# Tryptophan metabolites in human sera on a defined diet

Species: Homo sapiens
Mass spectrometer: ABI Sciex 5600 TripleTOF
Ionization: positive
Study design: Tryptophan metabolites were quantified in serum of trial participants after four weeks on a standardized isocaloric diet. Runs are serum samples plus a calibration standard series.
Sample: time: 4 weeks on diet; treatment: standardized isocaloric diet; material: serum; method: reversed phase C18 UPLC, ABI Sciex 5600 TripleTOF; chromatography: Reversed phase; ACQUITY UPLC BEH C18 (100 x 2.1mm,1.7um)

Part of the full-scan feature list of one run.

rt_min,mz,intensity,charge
14.76,237.210,1.1e3,-
14.76,294.237,9.1e2,-
14.80,479.318,9.2e3,-
14.80,457.334,4.9e3,1
14.84,228.254,7.2e3,-
14.84,242.237,3.3e3,1
14.84,250.205,1.2e3,-
14.84,211.191,9.2e2,-
14.87,186.167,1.1e3,-
14.91,214.201,8.0e4,1
14.91,230.199,3.9e4,-
14.91,212.186,2.3e4,-
14.91,197.173,2.0e4,-
14.91,207.181,1.4e4,1
14.91,236.187,1.2e4,-
14.91,213.172,1.0e4,-
14.91,177.144,5.6e3,-
14.91,149.146,5.2e3,-
14.91,161.147,4.6e3,-
14.91,206.172,2.0e3,-
14.91,235.179,1.8e3,-
14.91,95.092,1.5e3,-
14.95,451.217,6.0e3,1
14.95,473.203,2.2e3,-
14.95,395.146,8.9e2,-
14.99,352.285,6.3e4,1
14.99,172.149,3.9e4,-
14.99,155.120,2.8e4,1
14.99,153.105,2.4e4,-
14.99,109.109,1.6e4,-
14.99,135.092,1.6e4,-
14.99,200.184,1.5e4,-
14.99,194.134,1.3e4,-
14.99,165.128,8.5e3,-
14.99,306.274,8.2e3,-
14.99,312.288,6.2e3,1
14.99,152.121,6.1e3,-
14.99,125.106,5.9e3,-
14.99,350.270,5.0e3,-
14.99,183.155,4.9e3,-
14.99,107.094,4.5e3,-
14.99,210.131,3.9e3,-
14.99,142.135,3.3e3,-
14.99,193.127,2.4e3,-
14.99,67.058,2.1e3,-
14.99,93.076,2.1e3,-
14.99,375.365,1.8e3,1
14.99,91.061,1.7e3,-
14.99,330.301,1.6e3,1
14.99,222.169,1.6e3,-
14.99,79.059,1.5e3,-
14.99,81.075,1.4e3,-
14.99,111.089,1.4e3,-
14.99,163.126,1.2e3,-
14.99,294.275,1.0e3,-
14.99,164.120,8.7e2,-
14.99,123.127,7.9e2,-
15.03,485.451,1.0e3,-
15.07,401.336,1.7e3,1
15.07,482.373,8.9e2,2
15.10,185.135,1.2e3,-
15.18,493.335,1.0e4,-
15.18,471.351,5.1e3,1
15.18,488.379,1.5e3,-
15.22,172.149,3.9e4,1
15.22,155.121,2.8e4,-
15.22,188.146,2.1e4,-
15.22,109.110,1.6e4,-
15.22,170.133,8.2e3,-
15.22,142.135,7.1e3,-
15.22,171.118,7.1e3,-
15.22,153.105,5.2e3,-
15.22,125.106,4.7e3,-
15.22,135.092,3.4e3,-
15.22,107.094,1.5e3,-
15.22,152.121,1.4e3,-
15.22,97.109,1.3e3,-
15.22,119.095,9.0e2,-
15.26,352.285,4.0e4,1
15.26,194.134,1.3e4,1
15.26,165.128,1.0e4,-
15.26,306.274,9.6e3,1
15.26,193.127,5.4e3,-
15.26,210.131,4.1e3,-
15.26,312.288,2.5e3,-
15.26,164.120,1.8e3,-
15.26,368.261,1.7e3,-
15.26,441.335,8.3e2,1
15.30,409.303,1.2e3,-
15.30,332.329,8.0e2,-
15.33,310.344,7.9e4,1
15.33,293.316,2.3e3,1
15.37,416.363,1.5e3,1
15.37,315.210,1.5e3,-
15.37,333.316,1.4e3,1
15.37,349.314,1.3e3,-
15.37,478.386,1.1e3,1
15.37,410.811,9.6e2,-
15.37,447.399,9.5e2,-
15.41,158.132,1.2e3,-
15.41,56.052,1.2e3,1
15.41,309.238,1.1e3,-
15.41,95.093,1.0e3,-
15.41,141.104,1.0e3,-
15.41,315.291,8.0e2,2
15.45,482.381,7.2e3,1
15.49,281.694,2.0e3,-
15.53,312.360,1.8e3,-
15.53,277.246,9.6e2,-
15.56,336.364,2.5e3,-
15.56,421.305,1.2e3,-
15.68,451.217,7.7e3,1
15.68,473.202,3.4e3,1
15.68,495.186,9.0e2,1
15.72,283.294,1.5e4,1
15.72,265.281,1.2e4,1
15.72,242.273,3.5e3,-
15.72,247.268,2.6e3,1
15.72,348.327,1.7e3,-
15.72,326.342,1.5e3,1
15.76,469.443,3.1e3,1
15.76,491.428,2.3e3,1
15.79,336.364,1.6e4,1
15.79,376.361,7.4e3,1
15.79,485.368,5.4e3,1
15.79,449.202,5.2e3,1
15.79,319.335,1.7e3,1
15.79,471.186,1.5e3,-
15.83,308.329,9.9e2,-
15.95,466.384,2.3e3,-
16.02,280.294,6.8e3,1
16.02,263.265,8.1e2,-
16.14,310.345,6.5e3,1
16.14,343.326,1.7e3,2
16.14,397.379,1.3e3,2
16.14,122.106,1.1e3,-
16.14,370.354,8.6e2,2
16.22,255.224,9.5e2,2
16.25,380.321,6.3e3,1
16.25,228.219,4.5e3,-
16.25,226.203,4.2e3,-
16.25,352.361,2.7e3,1
16.25,374.346,1.8e3,1
16.25,209.175,1.3e3,-
16.25,250.204,1.3e3,-
16.25,244.216,8.4e2,-
16.25,211.191,7.9e2,-
16.37,303.265,3.4e3,1
16.37,283.294,9.8e2,1
16.45,355.324,1.5e3,1
16.45,499.385,1.4e3,-
16.45,377.310,8.5e2,-
16.48,380.321,1.5e4,1
16.48,200.184,9.8e3,1
16.48,198.168,6.5e3,-
16.48,183.156,4.0e3,1
16.48,163.127,3.0e3,-
16.48,222.169,2.8e3,-
16.48,181.140,2.7e3,-
16.48,135.128,2.1e3,-
16.48,193.163,2.1e3,-
16.48,334.309,1.9e3,1
16.48,238.166,1.4e3,-
16.48,378.306,1.2e3,-
16.48,165.142,1.2e3,-
16.48,340.323,1.1e3,-
16.48,170.170,8.8e2,-
16.48,403.399,8.7e2,1
16.60,228.219,3.7e3,1
16.60,244.216,1.9e3,-
16.60,250.204,1.1e3,-
16.60,226.204,8.5e2,-
16.64,279.262,3.3e4,1
16.64,338.380,1.3e4,1
16.64,261.249,1.8e3,1
16.68,329.308,4.1e3,2
16.68,437.338,3.0e3,1
16.68,328.300,1.5e3,2
16.68,384.370,1.2e3,2
16.68,184.091,1.1e3,1
16.68,397.344,1.0e3,-
16.71,487.417,1.3e3,-
16.71,214.201,8.7e2,-
16.75,340.394,1.3e3,1
16.75,443.386,1.2e3,-
16.87,256.290,1.4e5,-
16.87,257.294,6.6e4,1
16.87,200.184,7.7e3,1
16.87,380.321,4.7e3,1
16.87,216.181,3.3e3,1
16.87,183.155,2.7e3,1
16.87,255.485,2.1e3,-
16.87,193.162,1.5e3,-
16.87,334.309,1.1e3,-
16.87,199.153,9.9e2,-
16.87,278.275,9.0e2,-
16.87,165.142,8.6e2,-
16.91,222.169,1.8e3,-
16.91,198.169,8.3e2,-
17.06,413.314,2.1e4,1
17.06,391.329,1.2e4,1
17.06,399.370,1.7e3,1
17.06,149.037,1.5e3,-
17.06,279.189,1.5e3,1
17.06,261.176,1.3e3,1
17.10,352.256,9.8e2,-
17.48,282.309,6.4e4,1
17.48,329.284,7.6e3,1
17.48,265.281,1.9e3,1
17.56,237.246,5.8e3,1
17.56,269.255,5.2e3,1
17.56,255.259,5.2e3,1
17.56,219.233,1.6e3,1
17.67,398.808,1.2e3,2
17.79,282.309,2.8e4,1
17.86,354.376,1.9e3,1
17.86,376.361,1.2e3,1
18.02,305.281,1.4e4,1
18.02,287.268,1.7e3,1
18.02,358.683,1.1e3,-
18.21,184.091,1.8e3,1
18.21,371.307,1.0e3,2
18.21,264.297,8.6e2,1
18.29,343.325,2.3e4,2
18.40,270.308,1.8e3,1
18.44,281.278,1.7e4,1
18.44,245.252,3.6e3,1
18.44,414.317,1.1e3,-
18.44,357.341,9.4e2,1
18.48,263.265,1.8e4,1
18.59,331.300,3.2e3,1
18.98,369.393,5.8e3,1
18.98,412.825,1.2e3,1
18.98,357.342,9.5e2,2
18.98,411.817,9.2e2,2
18.98,398.807,8.7e2,1
18.98,429.422,8.1e2,1
19.09,408.355,1.6e4,1
19.09,228.219,1.6e4,1
19.09,226.203,1.3e4,1
19.09,209.174,4.7e3,1
19.09,211.190,2.5e3,1
19.09,244.216,2.4e3,1
19.09,191.162,2.4e3,-
19.09,208.190,2.4e3,-
19.09,173.148,2.3e3,1
19.09,250.203,2.2e3,1
19.09,221.197,1.8e3,-
19.09,193.177,1.7e3,1
19.09,198.204,1.6e3,1
19.09,362.344,1.4e3,1
19.09,266.200,1.4e3,1
19.09,175.164,9.9e2,1
19.09,406.338,9.9e2,1
19.09,163.163,9.7e2,1
19.13,342.316,2.8e3,2
19.13,431.433,1.0e3,1
19.59,352.350,1.5e3,-
19.59,124.976,1.0e3,-
